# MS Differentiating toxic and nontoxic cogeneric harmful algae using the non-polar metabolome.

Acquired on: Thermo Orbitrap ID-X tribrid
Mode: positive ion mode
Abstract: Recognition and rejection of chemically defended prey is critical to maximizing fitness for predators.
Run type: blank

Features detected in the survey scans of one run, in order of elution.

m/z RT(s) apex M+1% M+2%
490.447 216 1.2e5 26 -
388.342 216 5.2e4 - -
510.536 217 4.7e5 37 8
352.357 217 1.1e5 27 -
984.756 217 6.4e4 62 -
532.457 217 5.8e4 - -
537.413 217 1.7e5 33 -
564.619 218 1.5e5 46 -
650.557 218 1.2e5 39 -
460.269 218 1.1e5 - -
604.497 218 9.5e4 34 -
569.364 218 5.0e4 - -
575.445 218 1.1e5 40 -
524.551 219 3.2e5 38 -
703.455 219 1.8e5 49 -
725.510 219 1.2e5 39 -
754.562 219 1.2e5 56 -
739.526 219 1.1e5 43 -
610.577 219 9.3e4 41 -
681.473 219 7.4e4 66 -
553.549 220 4.1e5 38 8
512.504 220 1.4e5 33 -
194.118 220 8.7e4 - -
564.429 220 7.3e4 30 -
352.321 220 6.6e4 - -
981.182 220 6.1e4 - -
569.385 220 5.3e4 - -
592.461 221 5.6e4 - -
621.586 221 5.2e5 - -
512.551 221 2.7e5 32 6
959.169 221 5.9e4 30 -
692.567 222 5.5e5 38 10
640.588 222 3.3e5 45 9
697.523 222 8.5e4 38 -
433.413 222 7.5e4 - -
720.599 222 7.3e4 37 -
408.308 222 6.7e4 - -
301.141 222 1.9e5 - -
940.729 222 1.4e5 56 26
479.392 223 3.6e5 - -
622.590 223 2.2e5 27 -
936.654 223 5.9e4 96 -
803.543 224 1.0e5 - -
760.201 224 2.0e5 54 38
649.618 224 9.7e4 - -
471.452 224 6.8e4 - -
783.575 224 6.7e4 - -
424.897 224 6.5e4 - -
294.939 224 5.3e4 - -
966.745 226 6.3e4 39 -
466.535 226 3.0e5 31 -
459.424 226 5.1e4 - -
590.598 227 5.2e4 - -
606.530 227 8.3e4 42 -
700.234 227 6.8e4 50 36
250.178 227 5.1e4 - -
915.143 227 5.0e4 75 -
679.665 228 2.5e5 51 10
493.546 228 1.7e5 35 -
487.447 228 5.2e4 - -
458.420 229 1.7e5 - -
896.703 229 2.4e5 62 19
480.396 229 6.2e4 - -
747.676 230 8.4e4 70 -
648.541 231 3.0e5 36 9
653.496 231 2.0e5 35 -
740.528 231 1.1e5 - -
676.572 231 8.8e4 51 -
418.402 231 1.3e5 35 -
791.833 231 8.9e4 55 -
440.457 231 6.5e4 36 -
497.540 232 4.4e5 33 6
441.478 232 2.4e5 30 -
751.526 232 1.1e5 - -
922.719 232 1.0e5 50 -
796.609 232 1.0e5 31 36
795.588 232 8.5e4 60 -
793.573 232 5.9e4 - -
712.515 232 5.1e4 - -
725.510 233 5.2e5 51 -
681.473 233 3.8e5 57 13
797.604 233 8.2e4 44 -
809.568 233 5.1e4 63 -
719.429 234 2.1e5 44 -
740.546 234 1.3e5 50 -
767.557 234 8.0e4 - -
752.529 234 5.3e4 - -
567.565 235 1.8e5 28 -
852.677 235 4.0e5 58 15
301.141 237 1.8e5 - -
766.641 237 7.2e4 60 -
515.442 237 5.2e4 - -
558.509 238 2.3e5 34 -
878.693 238 1.8e5 - -
883.663 238 6.3e4 - -
565.622 238 6.0e4 - -
917.826 239 3.7e5 51 17
471.404 239 3.4e5 34 -
422.436 239 1.1e5 38 -
572.525 239 7.9e4 - -
488.431 239 2.2e5 34 -
895.844 239 1.1e5 - -
562.504 239 8.0e4 - -
896.847 240 9.6e4 - -
556.860 240 9.4e4 - -
484.520 240 2.4e5 - -
810.766 240 1.3e5 - -
923.979 240 1.3e5 - -
542.562 240 1.1e5 - -
673.543 240 9.4e4 - -
554.598 240 8.7e4 - -
658.541 240 6.0e4 - -
173.448 241 2.4e5 - -
762.781 241 1.9e5 72 -
1274.325 241 1.6e5 90 -
1262.144 241 1.4e5 80 -
922.975 241 1.3e5 - -
583.403 241 9.2e4 - -
539.562 241 8.8e4 - -
687.559 241 8.4e4 - -
1851.321 241 7.5e4 - -
725.580 241 5.9e4 - -
173.449 241 2.5e5 - -
463.402 241 1.4e5 - -
703.598 241 1.3e5 56 -
296.258 241 8.3e4 - -
726.584 241 6.0e4 - -
410.856 241 5.5e4 - -
609.470 242 2.0e5 51 -
604.515 242 1.6e5 - -
485.523 242 6.3e4 - -
484.503 242 2.4e5 - -
247.167 242 1.6e5 - -
817.738 242 1.1e5 - -
352.898 242 1.0e5 - -
648.696 242 9.6e4 - -
217.105 242 7.7e4 - -
1025.300 243 3.6e5 76 56
1026.320 243 3.5e5 76 65
1003.244 243 1.6e5 85 -
1039.316 243 7.0e4 - -
1194.818 245 2.9e5 84 39
647.693 245 1.1e5 - -
1199.773 245 1.0e5 - -
692.692 245 8.7e4 39 -
1222.849 245 1.0e5 81 47
678.676 245 8.0e4 54 -
566.587 245 7.8e4 30 -
834.667 246 2.7e5 38 14
708.512 246 1.5e5 - -
535.556 246 8.7e4 37 -
812.556 246 7.2e4 - -
448.451 246 2.4e5 38 -
694.496 246 1.3e5 51 -
493.509 246 5.2e4 36 -
496.520 247 5.7e4 35 -
538.567 247 4.7e5 35 10
552.583 247 3.2e5 39 -
709.515 247 6.5e4 - -
473.444 247 5.4e4 46 -
526.483 248 7.2e4 38 -
437.345 249 2.6e5 - -
707.696 249 5.7e4 53 -
453.478 250 8.8e4 29 -
764.625 251 5.2e5 39 11
485.450 252 6.6e4 45 84
447.428 252 3.4e5 28 4
470.504 252 2.0e5 30 -
469.484 252 1.2e5 46 -
498.536 252 1.1e5 50 -
815.724 252 8.6e4 55 27
483.500 252 7.7e4 - -
849.886 252 6.0e4 52 -
769.580 252 5.3e4 21 -
680.480 253 6.8e4 - -
534.501 253 6.7e4 - -
834.220 254 1.5e5 70 57
861.231 254 6.9e4 52 46
790.640 255 2.3e5 38 13
451.462 255 3.6e5 27 5
538.567 255 3.0e5 40 6
417.377 255 1.0e5 - -
556.530 255 7.3e4 - -
638.608 256 2.1e5 41 -
552.583 256 1.9e5 46 -
565.444 256 5.1e4 - -
581.580 256 2.1e5 44 -
678.588 257 6.8e4 46 -
514.558 258 8.5e4 14 -
800.604 258 1.3e5 - -
484.520 258 7.3e4 - -
493.408 259 2.2e5 - -
472.436 259 1.1e5 - -
800.531 259 7.1e4 58 -
497.360 259 6.1e4 - -
649.618 259 2.2e5 52 13
473.431 259 1.1e5 - -
464.373 259 1.0e5 - -
520.436 259 5.1e4 - -
774.253 260 1.0e5 45 56
